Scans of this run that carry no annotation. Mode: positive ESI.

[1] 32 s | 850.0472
807.9991   100
809.0056   16
850.0468   16
245.9394   14
675.9765   8
246.9244   5
175.9867   4
236.9663   4
247.9330   4
563.9802   4
227.9233   4
694.0021   3
212.9175   3
655.9709   3
319.9332   3
228.9185   3
164.9660   2
185.9553   2
359.9478   2
230.9244   2
451.9544   2
543.9803   2

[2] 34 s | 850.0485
808.0021   100
809.0038   14
850.0436   14
245.9381   8
675.9866   6
246.9213   6
655.9733   3
319.9347   3
563.9640   3
543.9626   3
254.9688   3
299.9310   2
256.9669   2
227.9279   2
175.9939   2
182.9691   2
248.9169   2
212.9184   2

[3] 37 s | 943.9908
943.9913   100
647.0677   9
895.0681   9
790.0051   8
883.7438   8
824.4143   7
902.0560   7
495.8063   7
183.9559   6
545.8040   6
346.0336   6
347.9036   6
526.0984   5
657.9647   5
416.8334   5
903.0074   5
677.9934   4
357.9375   4
799.6415   4
584.7927   4
570.9847   3
865.7636   3

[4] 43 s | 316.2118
316.2158   100
102.0916   28
207.1412   15
311.0327   15
167.1071   13
170.9630   13
144.9549   13
291.8947   13
294.2481   13
117.0643   12
107.0474   11
124.0407   11
158.9835   11
243.0607   10
121.0996   10
213.0171   10
129.0518   9
189.1628   9
227.1247   8
159.1193   6
265.0832   4

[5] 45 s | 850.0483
808.0001   100
808.9984   18
850.0465   12
675.9828   7
245.9361   6
246.9199   6
543.9603   5
299.9338   4
228.9120   4
431.9486   4
693.9841   3
320.9160   3
563.9658   3
810.0007   3
212.9199   3
175.9876   2
471.9626   2
523.9654   2
635.9639   2
337.9514   2
227.9201   2
319.9349   2

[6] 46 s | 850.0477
807.9976   100
809.0040   15
245.9366   13
675.9797   11
850.0414   10
248.9151   8
563.9875   6
246.9209   5
247.9334   5
299.9292   5
676.9861   4
236.9630   3
225.9344   3
243.9404   3
212.9138   3
655.9802   3
543.9626   2
230.9295   2
693.9937   2
348.9787   2
695.9856   2
429.9605   2

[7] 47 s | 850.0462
807.9997   100
809.0049   20
675.9801   13
850.0511   11
245.9361   10
246.9234   10
693.9875   6
319.9335   6
451.9532   5
248.9176   5
543.9665   4
563.9589   4
243.9397   4
215.9706   3
247.9320   3
185.9515   3
655.9790   3
431.9481   3
212.9150   3
299.9280   3
233.9778   3
227.9253   2

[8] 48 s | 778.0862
693.9935   100
736.0348   41
226.9265   9
243.9417   9
579.9916   9
297.9323   7
561.9796   7
246.9191   7
317.9318   7
693.9186   6
429.9610   6
716.1589   6
131.0129   5
502.8375   5
345.9585   5
235.9819   5
694.9820   5
735.9677   5
184.9619   5
309.7951   5
541.9644   5
257.9647   5

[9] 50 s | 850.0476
808.0012   100
809.0060   18
850.0494   17
245.9358   15
675.9755   8
810.0037   5
246.9185   4
243.9437   4
543.9539   3
225.9331   3
359.9485   3
319.9342   3
655.9873   3
248.9134   3
175.9868   3
299.9321   2
164.9579   2
694.0021   2
583.9698   2
541.9798   2
247.9306   2

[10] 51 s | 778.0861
693.9920   100
736.0334   24
205.9247   11
694.9891   9
243.9412   9
778.0955   7
276.9905   7
245.9337   7
298.9210   6
449.9377   6
467.9769   6
542.0013   6
267.0114   6
590.9357   6
255.9863   5
593.9010   5
731.9565   5
132.0103   5
182.9753   5
326.3887   5
144.0061   5
259.9491   5

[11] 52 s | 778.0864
693.9948   100
736.0356   33
695.0007   14
561.9724   12
449.9615   10
778.0942   8
243.9439   8
317.9429   8
226.9333   6
409.9488   6
234.9612   6
233.9846   5
541.9780   5
247.0856   5
429.9308   5
225.9363   5
737.0422   5
247.9367   5
429.9543   5
287.9734   4
337.9475   4
437.4371   4

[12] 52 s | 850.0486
807.9990   100
809.0041   17
850.0478   10
675.9789   10
245.9360   7
563.9498   3
299.9317   2
212.9212   2
543.9614   2
810.0049   2
676.9846   2

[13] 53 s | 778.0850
693.9893   100
736.0393   55
695.0055   24
778.0887   14
234.9618   8
429.9565   8
737.0621   7
561.9724   7
356.9735   6
431.9543   6
243.9404   6
147.0600   5
253.9229   5
246.9278   5
236.9512   5
210.9178   5
272.9811   5
336.9255   5
513.9585   5
215.9696   4
326.0506   4
256.9675   4

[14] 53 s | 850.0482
808.0004   100
850.0418   14
245.9374   13
809.0037   12
675.9804   10
246.9189   5
243.9420   4
248.9190   4
319.9351   3
655.9717   3
563.9658   3
212.9161   3
299.9284   3
810.0034   2
221.9486   2
249.9008   2
676.9866   2
175.9875   2

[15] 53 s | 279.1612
149.0232   100
150.0250   26
205.0884   15
132.0625   13
79.0578   12
112.9703   10
261.2061   9
83.0503   9
87.0451   9
149.1297   9
229.9921   9
260.9630   8
246.1159   8
213.9232   8
231.9301   8
274.1772   8
221.1793   7
167.0353   7
243.1632   6
221.1169   6
207.7799   5
78.0264   5

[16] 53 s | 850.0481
808.0023   100
809.0016   24
850.0485   14
245.9385   6
693.9890   6
246.9245   6
675.9819   5
175.9890   4
247.9355   3
810.0183   3
209.9511   3
319.9313   3
266.9250   3
317.9470   2
469.9631   2
234.9674   2
655.9770   2
788.0035   2
563.9601   2
212.9204   2
676.9712   2
320.9243   2

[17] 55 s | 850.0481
808.0010   100
809.0052   19
850.0452   13
675.9806   9
245.9347   5
543.9633   3
246.9209   3
248.9108   3
809.9969   2
563.9634   2
243.9433   2

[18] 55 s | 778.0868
693.9954   100
736.0314   18
561.9819   14
694.9951   11
245.9358   10
243.9461   8
521.9594   8
182.9691   7
283.9458   7
579.9680   6
175.9950   6
153.0066   5
194.0006   5
469.9983   5
215.9713   5
246.9261   5
737.0303   5
778.0872   5
83.0216   5
452.9612   5
487.2153   5
204.1535   4

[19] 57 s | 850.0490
808.0022   100
809.0024   19
850.0507   14
675.9809   7
245.9369   6
810.0007   4
655.9789   3
563.9667   3
175.9903   3
246.9199   3
543.9554   2
451.9534   2
320.9199   2

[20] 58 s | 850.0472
808.0000   100
809.0005   15
850.0471   14
675.9817   7
245.9341   4
810.0031   4
175.9885   3
299.9240   3
232.9235   2

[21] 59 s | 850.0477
808.0018   100
809.0032   21
850.0485   14
675.9784   7
245.9372   6
655.9770   4
563.9645   3
451.9527   3
543.9597   3
246.9213   2
247.9326   2
212.9156   2
243.9437   2
583.9806   2

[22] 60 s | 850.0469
808.0012   100
809.0064   12
850.0547   12
245.9389   8
675.9778   8
563.9712   3
247.9350   3
693.9990   3
655.9740   2
543.9547   2
246.9212   2
248.9161   2
212.9127   2

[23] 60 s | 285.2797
285.2820   100
85.0996   20
215.2064   17
205.1971   16
107.0907   15
207.1791   14
81.0707   14
173.0939   14
126.0987   13
171.0952   13
233.2119   13
253.1911   13
97.0676   13
100.1210   12
129.0542   11
150.1405   11
174.9893   11
235.0809   11
103.0737   10
117.0945   10
89.0585   10
147.1089   10

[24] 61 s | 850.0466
808.0003   100
809.0007   16
850.0463   14
245.9360   8
675.9824   7
246.9250   5
543.9625   4
563.9659   4
693.9948   4
182.9697   3
695.9769   2
431.9401   2
655.9714   2
227.9253   2
451.9606   2
185.9493   2

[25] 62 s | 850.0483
807.9996   100
808.9994   16
850.0513   11
675.9725   7
563.9758   4
809.9958   3
175.9899   3
245.9359   3
807.8961   3
227.9249   2
246.9202   2
319.9370   2

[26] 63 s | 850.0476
807.9984   100
809.0085   14
850.0574   12
675.9797   10
245.9378   9
246.9198   4
655.9677   3
431.9486   3
810.0090   3
319.9397   3
451.9559   2
175.9867   2
227.9295   2
563.9642   2

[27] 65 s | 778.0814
693.9868   100
736.0285   59
243.9423   18
694.9873   15
737.0204   8
317.9371   7
693.9236   7
624.8728   7
210.9177   6
504.9030   5
252.9728   5
355.4243   5
467.9729   5
228.9150   4
429.9462   4
561.9858   4
226.9163   4
413.2591   4
663.9101   4
737.0739   4
270.0451   4
484.9767   4

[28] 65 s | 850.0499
807.9986   100
809.0088   21
675.9787   14
245.9396   10
850.0384   9
655.9742   6
543.9572   4
451.9492   4
243.9456   3
563.9669   3
431.9430   3
695.9839   3
247.9318   3
339.9362   3
328.9754   3
246.9234   3
635.9982   3
185.9488   2
319.9335   2
175.9876   2
388.9953   2

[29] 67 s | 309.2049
309.2036   100
307.1903   22
155.0032   17
293.1751   16
147.0295   16
294.1734   16
195.1022   13
240.9972   13
221.9067   12
263.0807   12
188.0585   12
184.1709   12
222.1554   12
192.0294   10
206.0783   10
213.0175   10
216.0585   10
267.1369   10
136.0733   10
307.1455   9
266.9852   8
232.9372   7

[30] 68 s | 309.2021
309.2034   100
267.0350   15
174.9721   15
173.0099   14
293.1787   14
99.1183   13
290.2234   13
143.1055   11
169.0292   11
273.2142   11
157.0592   11
175.1503   11
291.9432   11
283.1515   10
165.0551   9
253.1500   9
177.0074   8
211.0449   7
281.1036   7
291.0418   6
209.0838   5
290.9104   5

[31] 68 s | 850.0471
807.9994   100
675.9846   13
809.0031   12
245.9380   7
243.9413   7
850.0444   6
319.9357   4
247.9311   4
543.9653   4
563.9714   4
693.9916   4
266.9269   3
236.9587   3
248.9166   3
655.9870   3
246.9249   3
431.9500   2
317.9445   2
583.9671   2
173.0083   2
207.9542   2

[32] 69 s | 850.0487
807.9998   100
809.0076   20
675.9747   12
850.0408   11
245.9397   10
359.9464   6
319.9350   6
810.0035   4
246.9222   4
248.9206   4
212.9104   4
254.9725   4
563.9691   3
185.9490   3
695.9810   3
227.9215   3
243.9405   3
268.9249   3
155.9842   3
339.9402   3
677.0009   2
182.9734   2

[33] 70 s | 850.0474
808.0035   100
809.0064   21
245.9385   16
675.9791   12
246.9232   11
655.9733   7
850.0422   6
695.9832   6
676.9824   5
227.9262   4
451.9493   4
230.9268   4
810.0176   4
319.9384   4
266.9278   4
175.9903   3
225.9333   3
247.9355   3
339.9454   3
243.9405   3
299.9206   3
563.9700   3

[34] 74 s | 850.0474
808.0005   100
809.0046   16
850.0480   15
245.9369   10
675.9814   10
175.9879   5
246.9206   5
583.9696   4
299.9278   3
693.9945   3
164.9568   3
248.9227   3
227.9318   3
810.0098   3
807.9066   2
228.9077   2
266.9270   2
563.9598   2
431.9464   2
564.9754   2

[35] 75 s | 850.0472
808.0007   100
245.9387   15
809.0026   14
850.0427   9
675.9754   9
246.9194   8
319.9320   7
299.9284   5
243.9423   5
248.9182   5
175.9911   4
583.9669   4
212.9168   4
693.9955   4
451.9562   3
227.9234   3
185.9486   3
563.9659   3
695.9766   3
232.9202   3
317.9413   3
234.9651   3

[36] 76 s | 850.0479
808.0016   100
809.0013   16
850.0489   12
245.9390   6
675.9684   4
248.9138   3
563.9650   3
247.9334   3
243.9431   3
297.9366   2
319.9315   2
337.9447   2
695.9763   2

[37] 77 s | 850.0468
808.0024   100
675.9847   15
809.0035   13
245.9364   7
850.0430   6
563.9690   5
243.9458   4
212.9131   3
693.9907   2
328.9763   2
451.9511   2
543.9675   2
655.9733   2
319.9391   2
299.9307   2
564.9728   2

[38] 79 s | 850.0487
808.0012   100
850.0473   13
809.0045   13
675.9798   8
245.9395   5
655.9695   3
809.9922   3
676.9826   2
225.9302   2
543.9591   2
693.9846   2

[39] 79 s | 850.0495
808.0020   100
809.0054   21
245.9368   11
675.9825   10
246.9248   7
317.9376   5
655.9697   5
451.9552   5
543.9590   5
212.9158   4
563.9720   4
175.9897   3
243.9422   3
299.9292   3
320.9169   3
695.9868   3
236.9657   3
155.9806   3
431.9466   2
228.9171   2
810.0121   2
249.8966   2

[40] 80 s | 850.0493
808.0018   100
809.0035   20
850.0456   16
675.9769   9
245.9385   6
246.9196   4
563.9667   4
299.9306   3
810.0032   3
227.9279   3
243.9388   3
543.9573   2

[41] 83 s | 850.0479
808.0015   100
809.0087   18
850.0511   10
675.9781   9
245.9382   9
543.9689   5
175.9904   5
563.9673   5
655.9748   4
246.9186   4
299.9308   4
319.9341   4
810.0067   4
291.9387   4
248.9171   3
695.9900   3
227.9243   3
236.9650   3
183.9538   3
317.9358   2
182.9743   2
228.9112   2

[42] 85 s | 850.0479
807.9987   100
809.0014   14
850.0473   11
245.9368   7
675.9794   5
246.9194   4
299.9279   3
563.9752   3
317.9406   3
810.0099   2
212.9154   2
319.9301   2
543.9559   2
655.9755   2

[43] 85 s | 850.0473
807.9991   100
809.0076   20
675.9793   10
850.0484   9
245.9374   7
655.9822   6
563.9616   5
243.9437   4
212.9140   4
543.9584   3
182.9720   3
246.9217   3
173.9983   3
695.9876   2
810.0029   2
254.9686   2
693.9965   2
175.9882   2
431.9477   2
227.9293   2

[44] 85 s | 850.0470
808.0006   100
808.9993   15
675.9872   10
850.0516   8
245.9363   7
451.9507   4
246.9266   3
563.9656   3
317.9392   3
183.9559   3
809.9962   2
543.9538   2
248.9197   2

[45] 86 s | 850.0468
808.0005   100
809.0059   22
850.0411   11
675.9854   5
246.9190   4
245.9399   3
655.9686   3
228.9132   3
809.9998   3
243.9427   2
563.9695   2
247.9295   2
185.9488   2

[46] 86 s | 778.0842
693.9932   100
736.0405   58
297.9332   23
694.9983   20
541.9515   16
778.0756   11
449.9678   10
535.1970   8
692.9163   7
409.9343   7
429.9567   7
578.0056   7
655.8688   7
725.5327   7
337.9535   7
360.8634   7
476.9827   6
738.0627   6
518.8910   6
374.1614   6
661.8256   6
687.8537   6

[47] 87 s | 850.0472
808.0016   100
809.0015   25
850.0508   12
675.9866   9
245.9364   9
583.9706   5
243.9438   5
523.9536   5
563.9662   4
248.9146   4
695.9809   4
319.9388   4
809.9913   3
693.9982   3
676.9803   3
246.9204   3
655.9710   3
210.9167   3
299.9266   3
234.9597   2
291.9401   2
173.9931   2

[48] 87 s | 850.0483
807.9990   100
809.0080   15
850.0374   13
245.9375   7
675.9787   6
563.9733   4
809.9972   4
227.9279   3
693.9939   3
234.9636   3
248.9148   2
228.9102   2
246.9237   2
655.9763   2

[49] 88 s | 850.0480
807.9993   100
809.0049   23
850.0512   16
245.9380   10
675.9799   7
248.9185   6
655.9757   5
246.9236   4
693.9906   4
319.9403   4
236.9594   4
212.9182   3
810.0120   3
339.9387   3
227.9273   3
543.9564   2
228.9113   2
250.9145   2

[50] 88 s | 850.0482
807.9991   100
809.0082   25
850.0480   15
675.9837   6
245.9383   5
246.9222   4
225.9317   4
319.9318   3
299.9303   3
248.9202   3
243.9364   2
431.9394   2
563.9653   2
543.9609   2

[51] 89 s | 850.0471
808.0002   100
809.0005   21
675.9831   11
850.0463   8
245.9398   8
246.9229   5
563.9753   5
243.9461   4
247.9323   4
299.9276   4
523.9573   3
212.9214   3
411.9405   2
451.9530   2
175.9930   2
182.9723   2
236.9589   2
693.9841   2
264.9338   2
431.9504   2
543.9597   2
676.9944   2

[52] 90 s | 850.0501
808.0011   100
809.0020   17
850.0440   14
675.9860   11
245.9395   8
299.9275   4
182.9703   4
246.9207   3
583.9848   3
212.9159   3
451.9566   2
543.9617   2
694.0017   2
319.9317   2
254.9719   2
183.9548   2
563.9567   2

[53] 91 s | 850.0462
807.9999   100
809.0043   17
850.0464   12
245.9356   8
675.9828   6
543.9611   4
810.0066   3
676.9740   3
246.9271   2

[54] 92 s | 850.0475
807.9994   100
675.9839   12
809.0001   10
563.9725   7
850.0483   6
245.9351   4
246.9225   4
299.9297   4
543.9721   3
212.9149   3
236.9613   3
431.9426   3
341.9189   3
810.0120   3
175.9868   2
254.9749   2
357.9467   2
337.9485   2

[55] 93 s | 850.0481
807.9983   100
809.0061   13
675.9817   11
850.0465   10
245.9391   4
185.9521   4
246.9227   4
810.0084   3
543.9585   3
563.9691   3
212.9132   3
695.9835   3
451.9588   2
583.9738   2
317.9382   2
247.9342   2
228.9107   2
227.9249   2
243.9406   2
655.9753   2

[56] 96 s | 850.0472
808.0027   100
809.0020   17
675.9853   12
850.0490   12
245.9386   8
246.9184   4
810.0070   3
244.9263   3
543.9587   3
248.9152   3
807.9104   3
212.9176   3
266.9250   3
693.9971   3
185.9475   2
230.9241   2
232.9198   2
451.9577   2
563.9632   2
247.9333   2
635.9837   2
411.9359   2

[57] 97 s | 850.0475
808.0003   100
809.0036   17
850.0524   15
675.9863   13
175.9895   6
245.9389   6
185.9492   5
319.9298   5
299.9234   3
227.9307   3
246.9257   3
248.9153   3
563.9725   3
695.9781   3
451.9524   3
693.9836   2
359.9445   2
243.9436   2
210.9239   2
225.9293   2

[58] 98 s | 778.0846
693.9955   100
736.0450   16
449.9638   14
561.9785   10
693.9268   10
694.9818   8
737.0453   8
151.0091   7
339.0106   7
317.9476   6
357.9440   6
580.0189   6
474.8196   6
155.9903   5
359.0647   5
172.9891   5
545.1716   5
259.9569   5
327.9785   5
674.5617   5
388.9335   5
625.3811   5

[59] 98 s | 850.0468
807.9992   100
809.0031   17
850.0483   13
675.9824   11
245.9380   7
246.9218   6
543.9569   5
563.9703   4
227.9267   4
248.9190   4
319.9328   3
451.9469   3
655.9752   3
544.9611   3
232.9216   3
635.9766   3
676.9835   3
583.9733   3
244.9419   2
320.9247   2
299.9313   2
249.9056   2

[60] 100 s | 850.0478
808.0002   100
809.0016   18
850.0533   10
245.9353   10
675.9789   6
676.9833   3
563.9670   3
810.0012   3
319.9288   3
695.9852   2
228.9127   2
244.9273   2

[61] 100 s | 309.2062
208.0711   100
283.7108   87
151.0977   85
194.1162   69
302.9638   65
155.1025   63
211.0988   58
167.9554   48
274.9284   48
149.1305   44

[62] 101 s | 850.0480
808.0001   100
809.0099   17
245.9380   15
675.9781   9
850.0464   6
248.9183   5
359.9487   5
693.9792   4
299.9242   4
563.9597   4
655.9754   3
810.0016   3
228.9117   3
243.9428   3
246.9223   3
230.9268   3
451.9538   2
236.9615   2
543.9585   2
583.9676   2
185.9532   2
276.9652   2

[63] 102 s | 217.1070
217.1050   100
179.1119   20
85.0661   19
183.1432   16
127.0083   15
215.1320   13
192.9487   13
154.9233   11
193.0023   11
102.9679   10
181.0845   10
206.9882   8

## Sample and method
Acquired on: maXis
Run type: blank
Study: AMG 500 09202016
Keywords: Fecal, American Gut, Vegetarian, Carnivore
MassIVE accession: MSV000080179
